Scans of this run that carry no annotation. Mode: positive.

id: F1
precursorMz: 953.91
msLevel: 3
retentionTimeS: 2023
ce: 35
mz_values: [498.192,609.596,631.566,653.152,681.713,683.593,687.171,688.617,696.960,697.645,738.597,743.513,747.730,753.145,757.685,765.253,767.785,774.091,775.990,778.492,779.186,782.343,783.656,787.277,788.211,789.612,791.165,796.228,797.176,809.790,846.815,880.665,889.730,910.365,936.463,944.573]
intensity_values: [2,3,2,2,3,3,3,2,9,8,2,2,3,12,2,2,6,5,4,5,3,7,11,29,3,4,4,100,13,5,5,2,5,2,9,3]

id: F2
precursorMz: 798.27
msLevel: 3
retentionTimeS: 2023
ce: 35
mz_values: [271.427,300.309,316.182,413.355,451.292,516.859,525.433,526.097,584.110,590.812,600.644,609.504,618.362,622.502,623.530,631.687,632.428,640.736,641.856,683.262,684.239,697.169,698.104,730.939,732.643,734.496,760.047,767.164,767.974,771.188,780.151,780.871,784.205,788.979,789.730,790.376]
intensity_values: [1,1,5,2,2,2,1,2,3,1,1,6,1,2,2,7,2,100,4,2,3,3,4,1,1,3,2,2,1,4,4,2,2,2,2,2]

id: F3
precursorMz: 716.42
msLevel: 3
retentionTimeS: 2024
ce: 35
mz_values: [212.109,323.273,341.340,374.451,384.100,438.317,444.459,456.286,539.008,542.349,557.335,567.432,568.480,583.247,585.369,588.487,603.282,606.385,634.288,643.349,653.206,654.596,663.420,670.452,672.498,680.418,681.273,694.493,698.391,699.235]
intensity_values: [2,5,6,1,2,5,3,100,2,2,5,2,2,3,71,1,17,2,2,3,2,2,1,2,5,3,2,2,39,5]

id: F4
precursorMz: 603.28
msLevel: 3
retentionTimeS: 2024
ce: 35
mz_values: [185.172,194.325,198.242,211.980,230.311,244.992,257.950,310.960,327.998,355.351,356.197,359.204,373.130,373.919,393.568,426.129,438.284,439.270,456.379,457.194,474.341,475.219,524.032,532.019,540.291,549.211,550.343,558.363,567.353,568.257,575.258,585.273,586.299]
intensity_values: [1,3,2,1,4,7,2,1,4,2,2,4,5,1,2,4,2,3,17,8,4,2,2,1,2,7,6,2,16,12,2,100,10]

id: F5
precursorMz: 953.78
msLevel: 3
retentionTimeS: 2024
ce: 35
mz_values: [583.369,640.569,675.615,690.856,697.157,699.311,729.927,730.892,740.037,743.583,747.504,752.633,765.050,766.498,774.103,779.219,782.469,783.342,787.309,796.227,798.206,815.115,823.929,832.868,849.103,852.569,853.399,854.425,855.082,896.721,897.796,910.208,931.869,936.400,939.891,944.505]
intensity_values: [2,7,2,2,8,2,2,2,2,2,4,2,4,2,3,3,5,5,22,100,8,2,2,3,2,3,6,6,3,2,2,3,5,8,8,1]

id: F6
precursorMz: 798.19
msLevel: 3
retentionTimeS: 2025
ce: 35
mz_values: [271.160,452.319,472.565,499.463,576.469,583.460,591.619,610.544,619.608,626.778,631.801,632.917,640.507,641.111,659.285,683.448,688.181,697.106,716.138,747.516,789.011,789.704]
intensity_values: [2,1,2,2,1,2,1,2,1,7,13,6,100,24,2,8,3,9,3,1,5,8]

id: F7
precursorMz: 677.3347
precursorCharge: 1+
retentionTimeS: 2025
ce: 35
mz_values: [215.078,247.132,316.039,362.110,395.238,413.147,431.297,463.204,466.132,467.096,484.164,485.401,494.258,502.279,512.222,530.279,615.319,641.321,659.329]
intensity_values: [1,1,4,1,1,10,11,12,1,2,7,1,9,14,76,100,2,3,15]

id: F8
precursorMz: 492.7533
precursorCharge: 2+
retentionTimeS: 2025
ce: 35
mz_values: [146.986,246.196,347.130,411.246,419.705,461.294,475.153,483.924,524.345,574.467,638.333,739.361,820.549,821.544,838.441]
intensity_values: [5,1,1,2,3,11,1,19,14,2,5,4,4,2,100]

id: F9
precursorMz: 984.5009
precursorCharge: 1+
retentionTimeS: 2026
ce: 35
mz_values: [411.299,437.213,454.226,524.440,551.326,574.483,620.217,621.408,636.403,637.879,638.512,652.458,654.481,703.397,704.318,721.357,722.297,725.534,739.405,776.603,782.667,783.631,794.665,800.553,802.461,803.572,810.457,820.495,821.524,838.478,897.490,948.625,949.448,966.516,967.585]
intensity_values: [2,3,1,7,2,2,2,1,3,1,5,2,4,4,2,7,3,1,10,2,1,1,1,12,8,5,3,47,18,100,2,3,2,15,12]

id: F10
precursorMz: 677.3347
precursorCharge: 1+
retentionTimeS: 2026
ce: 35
mz_values: [316.196,362.147,399.208,413.186,414.139,417.241,429.020,431.145,432.264,445.287,463.160,464.338,467.265,484.189,485.266,494.234,495.347,502.314,503.462,512.256,513.264,530.229,531.312,641.313,642.148,659.359,660.331]
intensity_values: [4,1,1,9,3,1,1,9,2,2,13,3,2,7,3,6,2,11,3,65,20,100,25,3,2,15,6]

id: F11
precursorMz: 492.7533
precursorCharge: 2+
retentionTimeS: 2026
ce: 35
mz_values: [146.983,347.183,411.381,419.826,461.177,462.408,475.195,484.053,524.343,525.365,574.359,638.390,639.428,739.488,740.449,820.574,821.501,838.469,839.496]
intensity_values: [5,2,2,4,11,2,1,23,13,2,1,7,1,3,1,3,3,100,24]

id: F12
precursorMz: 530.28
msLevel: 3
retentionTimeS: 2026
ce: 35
mz_values: [296.151,298.161,312.211,316.267,330.118,370.256,395.037,397.430,399.092,413.143,415.358,417.196,431.242,468.472,484.112,485.310,494.255,502.309,512.217,512.958]
intensity_values: [3,2,2,3,4,2,1,1,2,8,2,2,5,2,6,2,10,12,100,2]

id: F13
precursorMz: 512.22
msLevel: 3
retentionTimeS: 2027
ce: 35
mz_values: [197.171,215.001,281.305,296.208,298.032,312.180,316.060,330.231,351.923,367.256,377.349,378.998,381.356,383.427,395.121,396.370,397.201,399.318,409.201,411.179,413.204,423.225,440.709,441.369,449.079,450.119,466.297,467.169,468.270,469.203,476.314,477.281,484.243,493.649,494.274,495.353]
intensity_values: [1,2,1,3,7,2,7,5,4,5,1,3,4,1,21,2,2,12,2,4,76,2,5,4,5,1,19,12,8,1,7,2,58,3,100,5]

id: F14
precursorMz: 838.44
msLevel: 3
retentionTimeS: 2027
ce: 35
mz_values: [324.250,411.269,437.281,506.234,534.627,551.436,623.416,634.557,636.589,638.379,652.335,654.601,703.497,706.418,721.484,723.480,724.559,751.691,775.349,776.495,777.541,784.700,792.436,793.578,794.572,802.415,803.578,808.368,810.452,820.511,821.491]
intensity_values: [1,2,3,1,1,4,1,2,3,4,3,1,1,2,2,2,3,3,3,2,1,2,1,1,1,17,11,1,6,100,40]

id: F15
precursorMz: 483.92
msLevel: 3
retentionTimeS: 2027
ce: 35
mz_values: [147.245,184.984,228.271,297.400,322.391,324.312,329.171,340.342,383.295,392.113,393.227,396.944,409.162,410.621,411.285,440.648,443.309,444.484,453.925,465.890,466.963,475.104,475.767,478.316]
intensity_values: [21,5,11,5,5,16,13,1,18,5,5,67,3,36,29,9,70,20,9,9,7,100,7,6]

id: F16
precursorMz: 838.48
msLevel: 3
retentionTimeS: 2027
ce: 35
mz_values: [324.169,437.320,506.307,524.444,551.382,593.424,608.451,620.407,634.397,636.400,638.462,652.462,703.359,705.602,706.452,707.507,708.196,721.583,724.582,751.724,774.411,776.490,777.476,784.493,785.388,790.432,792.534,793.445,794.557,802.517,803.443,810.566,820.501,821.414]
intensity_values: [1,9,2,2,10,1,2,2,3,1,3,4,3,1,1,2,1,2,1,2,1,1,1,1,1,1,1,1,2,13,12,5,100,43]

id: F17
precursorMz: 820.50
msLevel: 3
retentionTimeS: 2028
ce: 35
mz_values: [324.044,409.080,437.333,454.436,506.289,524.291,537.370,551.511,608.451,616.415,619.452,620.329,623.430,634.541,636.655,637.692,638.421,652.295,689.417,703.440,706.419,707.713,721.519,733.864,741.801,757.341,758.495,759.402,775.532,776.438,784.441,785.491,790.391,792.485,802.436,803.411]
intensity_values: [3,2,6,5,4,6,4,9,3,5,2,4,4,10,2,2,6,2,3,11,3,2,4,2,2,2,5,2,6,10,6,5,4,7,100,29]

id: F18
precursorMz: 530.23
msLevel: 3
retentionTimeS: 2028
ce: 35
mz_values: [296.090,298.262,312.216,314.127,316.156,330.158,385.365,395.261,397.262,399.256,413.219,415.346,429.312,431.279,441.080,466.218,467.241,484.230,485.248,486.228,487.356,494.240,502.351,512.235]
intensity_values: [2,3,1,1,5,5,1,1,1,2,7,1,2,3,2,1,2,9,2,3,1,12,11,100]

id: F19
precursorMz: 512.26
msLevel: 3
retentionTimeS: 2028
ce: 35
mz_values: [187.134,197.088,215.175,251.137,262.291,296.219,298.117,311.822,312.444,316.139,330.132,351.998,363.153,367.232,379.172,381.244,395.256,397.239,399.171,409.278,411.356,413.150,423.256,440.245,441.421,449.301,450.512,465.694,466.419,467.458,468.487,476.196,477.547,484.264,494.305,495.422]
intensity_values: [1,1,2,2,1,6,7,1,2,3,4,2,1,3,3,4,16,3,7,2,3,71,2,2,1,4,1,2,15,11,4,4,2,42,100,3]

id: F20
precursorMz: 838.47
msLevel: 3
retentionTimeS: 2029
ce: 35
mz_values: [324.297,411.202,437.275,524.387,534.234,551.210,593.528,608.646,620.318,634.530,638.291,652.532,689.422,703.336,724.493,733.399,776.519,784.739,785.526,790.556,792.575,793.538,794.518,802.456,803.537,808.247,810.398,820.457,821.512]
intensity_values: [2,2,4,2,1,2,1,1,2,3,5,2,1,3,2,1,2,1,3,2,2,2,4,11,10,2,6,100,39]

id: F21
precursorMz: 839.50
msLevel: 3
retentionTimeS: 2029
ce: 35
mz_values: [323.952,410.256,437.292,438.153,477.190,515.500,524.208,551.335,552.470,556.598,594.489,608.512,609.483,621.562,623.596,624.443,627.642,634.443,639.199,677.562,704.478,725.496,752.600,776.575,777.599,786.529,792.549,794.470,795.579,802.458,803.352,804.616,811.513,820.530,821.508,822.549]
intensity_values: [2,3,3,3,2,1,2,4,3,2,2,3,3,3,2,1,2,2,5,1,2,4,2,3,4,2,3,3,2,5,15,11,5,56,100,50]

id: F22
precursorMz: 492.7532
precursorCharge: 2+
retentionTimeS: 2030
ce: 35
mz_values: [147.022,347.152,411.160,419.736,461.234,475.511,483.921,524.377,574.295,638.379,739.386,820.550,821.395,838.485]
intensity_values: [5,2,3,4,12,1,18,14,1,5,3,6,3,100]

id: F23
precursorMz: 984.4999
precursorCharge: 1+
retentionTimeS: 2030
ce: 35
mz_values: [437.370,506.239,524.400,551.519,574.385,620.350,621.317,634.407,636.453,637.811,638.471,652.401,654.346,703.349,704.428,721.345,722.391,724.480,739.445,776.418,782.430,785.422,794.607,800.501,802.413,803.480,810.628,820.448,821.459,838.451,897.545,931.563,948.548,949.597,966.511,967.572]
intensity_values: [4,2,6,3,2,2,2,1,1,2,4,1,4,4,3,6,3,1,10,1,1,2,1,12,9,6,2,48,20,100,2,1,2,2,15,11]

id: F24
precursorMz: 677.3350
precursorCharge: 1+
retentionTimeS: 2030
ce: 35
mz_values: [215.171,247.210,298.225,316.142,362.158,399.339,413.243,417.223,429.191,431.263,463.283,466.385,467.208,468.402,484.245,485.294,494.273,502.259,512.266,530.263,641.354,659.353]
intensity_values: [2,1,1,4,2,1,10,2,2,7,13,2,2,1,6,1,9,17,77,100,4,18]

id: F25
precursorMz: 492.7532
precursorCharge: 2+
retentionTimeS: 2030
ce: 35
mz_values: [147.009,347.319,411.173,419.923,461.290,462.225,475.253,484.074,524.297,525.287,574.442,638.379,639.394,739.415,740.376,820.477,821.593,838.489,839.475]
intensity_values: [6,3,2,4,11,1,1,26,18,3,2,6,2,4,1,4,3,100,30]

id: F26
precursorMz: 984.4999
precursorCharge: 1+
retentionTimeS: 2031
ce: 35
mz_values: [324.235,411.253,437.246,524.336,525.260,551.349,621.457,636.358,638.344,639.367,654.419,703.399,704.391,721.399,722.423,723.311,739.447,740.532,794.516,800.438,801.516,802.504,803.461,804.501,810.280,820.476,821.462,822.586,838.458,839.473,948.662,949.449,950.426,966.524,967.557,968.567]
intensity_values: [2,2,3,8,2,3,2,2,7,2,3,4,3,7,3,2,7,3,2,8,4,6,8,3,3,47,40,10,100,48,2,4,2,12,13,5]

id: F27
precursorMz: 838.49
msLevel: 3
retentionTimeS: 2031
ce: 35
mz_values: [324.350,409.243,437.314,524.365,551.400,608.234,620.484,634.466,652.486,703.383,706.611,724.378,739.430,751.518,775.175,776.568,777.470,790.901,794.428,802.525,803.497,808.476,810.437,820.481,821.529]
intensity_values: [2,2,4,2,5,3,1,2,3,3,2,1,2,2,1,3,1,2,1,11,10,1,4,100,37]

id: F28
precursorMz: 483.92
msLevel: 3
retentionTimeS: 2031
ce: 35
mz_values: [147.065,221.388,264.329,298.060,340.052,392.045,392.950,394.213,396.909,409.379,411.139,419.825,431.332,437.520,443.400,444.315,457.526,461.773,466.488,474.829,475.828,476.539]
intensity_values: [37,4,7,9,6,37,8,14,100,7,66,32,13,3,73,32,9,8,61,49,43,15]

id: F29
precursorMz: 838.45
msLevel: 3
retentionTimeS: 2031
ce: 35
mz_values: [324.349,409.266,437.369,455.168,524.397,537.387,551.427,608.407,634.437,636.397,638.252,652.324,654.541,703.421,706.420,721.288,723.527,725.551,733.454,751.481,776.403,777.496,793.529,794.438,802.365,803.418,808.634,810.483,820.491,821.422]
intensity_values: [2,1,4,2,3,1,9,3,1,1,3,3,1,2,2,1,2,1,2,2,3,3,3,4,11,9,1,5,100,44]

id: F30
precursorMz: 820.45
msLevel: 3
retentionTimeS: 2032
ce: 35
mz_values: [324.247,393.225,437.346,454.192,497.305,519.134,524.329,537.356,551.311,555.481,568.278,593.279,607.832,616.477,620.589,634.544,635.418,636.304,638.450,650.887,685.351,703.448,706.337,707.486,721.546,733.434,757.476,758.477,772.813,774.426,776.641,784.433,785.514,792.455,802.483,803.560]
intensity_values: [3,2,3,2,1,2,3,4,15,2,1,5,1,3,2,9,2,3,5,2,2,11,6,2,5,3,2,2,3,4,17,7,7,3,100,30]

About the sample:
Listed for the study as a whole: food metagenome, blank sample
Acquired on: LTQ-FT (Thermo Fisher Scientific)
Sample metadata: organism: food metagenome; food: Yogurt
Data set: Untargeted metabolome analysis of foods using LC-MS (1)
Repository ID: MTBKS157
